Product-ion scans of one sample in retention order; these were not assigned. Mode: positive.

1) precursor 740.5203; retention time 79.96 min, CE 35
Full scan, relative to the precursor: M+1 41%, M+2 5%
mz|height
599.5086|1000

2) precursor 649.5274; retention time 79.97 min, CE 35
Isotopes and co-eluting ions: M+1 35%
mz|height
633.6472|59
632.3340|575
631.5196|344
630.5142|97
621.4463|94
613.5069|68
516.2311|49
437.5172|49
421.3629|88
397.2767|58
343.2522|58
217.1892|93
199.1734|149
184.0323|1000

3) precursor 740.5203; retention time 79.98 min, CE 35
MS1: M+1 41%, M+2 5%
mz|height
601.5760|1000
599.6125|98
476.4510|23
306.2775|26

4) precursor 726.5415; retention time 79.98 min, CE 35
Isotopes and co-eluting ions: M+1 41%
mz|height
708.5498|135
707.5720|36
680.2942|36
635.7785|36
585.4698|99
549.6465|65
457.3116|22
390.3662|1000
388.3329|92
363.3604|21
337.3034|149
292.2294|25

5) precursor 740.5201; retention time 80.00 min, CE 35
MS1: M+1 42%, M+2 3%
mz|height
654.9442|22
643.5978|39
601.6884|1000
601.0350|323
599.7618|21
381.3474|27

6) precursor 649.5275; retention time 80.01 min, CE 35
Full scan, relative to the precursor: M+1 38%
mz|height
631.4930|284
618.7409|44
614.4047|370
605.2665|49
575.6585|125
561.7048|77
560.4010|54
555.6486|71
519.9688|39
508.8719|52
421.3278|41
353.0154|76
238.9944|38
184.0437|1000

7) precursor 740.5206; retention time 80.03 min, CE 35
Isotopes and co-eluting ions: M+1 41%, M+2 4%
mz|height
601.4243|1000
468.4007|23
365.4266|30

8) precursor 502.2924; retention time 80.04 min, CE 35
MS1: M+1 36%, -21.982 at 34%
mz|height
493.9167|98
485.3259|44
484.2191|1000
466.7655|53
459.2412|20
441.2712|56
436.7155|23
361.3914|640
337.3951|42
307.2231|20
287.1733|27
269.2887|26
213.2699|33

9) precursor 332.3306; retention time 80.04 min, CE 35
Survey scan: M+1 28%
mz|height
323.6795|645
322.8583|682
315.1527|1000
314.2927|778
308.9386|162
301.1619|87
296.1970|202
261.2549|141
251.0822|134
230.2071|140
229.2566|232
227.8803|613
200.0597|478
111.1224|163

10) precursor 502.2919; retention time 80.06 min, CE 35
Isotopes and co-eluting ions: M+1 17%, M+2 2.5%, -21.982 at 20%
mz|height
484.2702|1000
441.3933|76
361.3965|323
289.2419|21
287.0136|28
203.0628|81

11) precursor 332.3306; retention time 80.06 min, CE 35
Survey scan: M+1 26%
mz|height
323.8827|1000
322.8940|372
287.0070|267
279.2011|351
261.1767|123
257.1196|616
241.2776|154
235.2245|163
200.9872|92
200.0954|109
196.9449|92
184.0915|200
159.1608|130
98.8688|266

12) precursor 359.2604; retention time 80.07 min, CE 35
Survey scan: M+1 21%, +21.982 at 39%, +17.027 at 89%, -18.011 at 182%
mz|height
341.9527|38
341.2656|1000
322.8710|49
296.2933|33
273.1992|61
265.2613|33
251.2201|180
233.0039|33
227.9660|80

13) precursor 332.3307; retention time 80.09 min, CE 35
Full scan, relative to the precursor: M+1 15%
mz|height
323.0599|22
314.1095|31
240.2836|1000
199.9710|33

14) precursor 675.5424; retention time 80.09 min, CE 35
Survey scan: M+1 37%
mz|height
659.7148|101
658.3784|305
642.4920|134
578.1315|149
558.4279|102
535.5042|84
515.4761|1000
511.9804|58
407.3031|62
365.4338|40
328.8002|53
328.1876|79

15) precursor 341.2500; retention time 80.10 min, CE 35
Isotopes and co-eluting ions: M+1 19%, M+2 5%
mz|height
323.3603|1000
271.2474|28
247.2137|106
217.1520|33
211.1298|43
175.1767|22
169.0865|29
148.9763|29
134.8862|20
121.0762|22

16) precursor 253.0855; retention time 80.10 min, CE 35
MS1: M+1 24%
mz|height
244.7894|244
235.2072|893
226.1637|85
225.2091|236
217.0089|112
211.0880|55
179.0450|254
159.1292|72
151.0325|1000
146.9266|101
141.0286|68
128.9359|187

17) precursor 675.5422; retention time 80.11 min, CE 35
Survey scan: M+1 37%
mz|height
658.5568|133
657.9400|147
630.2575|43
622.5327|76
606.3859|62
589.3701|35
556.3887|38
535.5618|84
531.9373|40
515.5339|1000
496.4133|34
382.4231|46
376.4039|30

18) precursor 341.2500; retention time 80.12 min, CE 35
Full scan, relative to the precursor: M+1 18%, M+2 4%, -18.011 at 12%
mz|height
323.2805|1000
305.2854|49
299.3382|33
253.1677|21
247.1844|44
174.9729|30
134.9871|31

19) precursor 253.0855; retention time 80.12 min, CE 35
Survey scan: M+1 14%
mz|height
237.8524|407
235.0903|627
234.0417|191
225.1768|260
217.1654|336
211.1112|189
208.9529|169
181.9389|110
154.9896|115
151.0569|1000
140.8916|214
129.0409|114
125.1366|182
123.0602|104

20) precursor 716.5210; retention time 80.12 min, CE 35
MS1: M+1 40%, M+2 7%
mz|height
595.4795|21
586.7252|22
575.6174|1000
574.5334|115
573.4337|28
539.3779|24
364.3511|23

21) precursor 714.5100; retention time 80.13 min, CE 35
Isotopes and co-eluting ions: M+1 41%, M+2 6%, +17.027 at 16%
mz|height
696.4487|39
695.4049|23
589.7609|77
579.1135|21
574.0984|43
573.4069|1000
364.3361|39

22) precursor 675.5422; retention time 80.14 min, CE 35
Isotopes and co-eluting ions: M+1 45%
mz|height
658.5514|290
657.6398|111
642.6007|119
630.1923|77
623.7156|67
562.9896|49
535.2942|56
515.4420|1000
478.5231|64
472.9888|89
433.7294|64
391.9594|81
383.2775|48
213.1485|37

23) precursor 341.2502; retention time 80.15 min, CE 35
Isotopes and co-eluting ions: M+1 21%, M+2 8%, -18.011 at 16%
mz|height
323.3272|1000
305.3314|28
247.2239|92
217.1882|26
161.1406|26
135.1270|31
120.9740|34

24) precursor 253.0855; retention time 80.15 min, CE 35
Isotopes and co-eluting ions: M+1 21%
mz|height
240.8046|139
237.7579|443
235.2427|1000
225.1891|253
211.1448|84
207.1834|179
197.0997|146
193.2427|65
189.1570|124
155.0978|134
152.0895|121
150.9706|482
136.9355|59
129.0613|77

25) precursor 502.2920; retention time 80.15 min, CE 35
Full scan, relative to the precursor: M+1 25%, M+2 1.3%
mz|height
485.2459|1000
484.2152|378
467.2818|25
442.3413|59
441.4072|42
362.3695|527
361.3004|220
337.2855|46
331.1890|26
288.3286|54
287.2385|50
270.2251|22

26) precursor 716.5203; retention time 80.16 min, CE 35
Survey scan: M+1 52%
mz|height
699.2693|22
575.5688|1000
574.7130|227

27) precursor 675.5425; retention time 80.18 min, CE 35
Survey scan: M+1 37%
mz|height
657.5056|1000
656.7521|345
639.3709|313
598.3036|135
576.5523|141
554.2534|253
492.7188|387
440.1008|157
437.3284|203
415.3813|130
378.4091|291
365.6876|238
336.2955|205
205.1920|232

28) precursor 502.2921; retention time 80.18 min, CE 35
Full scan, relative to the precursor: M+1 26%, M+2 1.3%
mz|height
485.2195|1000
484.1818|111
459.9408|25
442.3503|72
362.3228|426
361.2277|116
337.1423|26
288.3605|85
269.1753|30

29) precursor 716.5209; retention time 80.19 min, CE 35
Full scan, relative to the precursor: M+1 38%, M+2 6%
mz|height
699.2825|29
698.4531|31
695.6683|31
693.3795|41
688.8181|46
595.3476|22
575.5608|1000
574.6752|239

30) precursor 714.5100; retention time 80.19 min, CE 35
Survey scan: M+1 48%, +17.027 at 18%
mz|height
573.5898|1000
252.9736|21

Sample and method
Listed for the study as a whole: food metagenome, blank sample
MS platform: LTQ-FT (Thermo Fisher Scientific)
This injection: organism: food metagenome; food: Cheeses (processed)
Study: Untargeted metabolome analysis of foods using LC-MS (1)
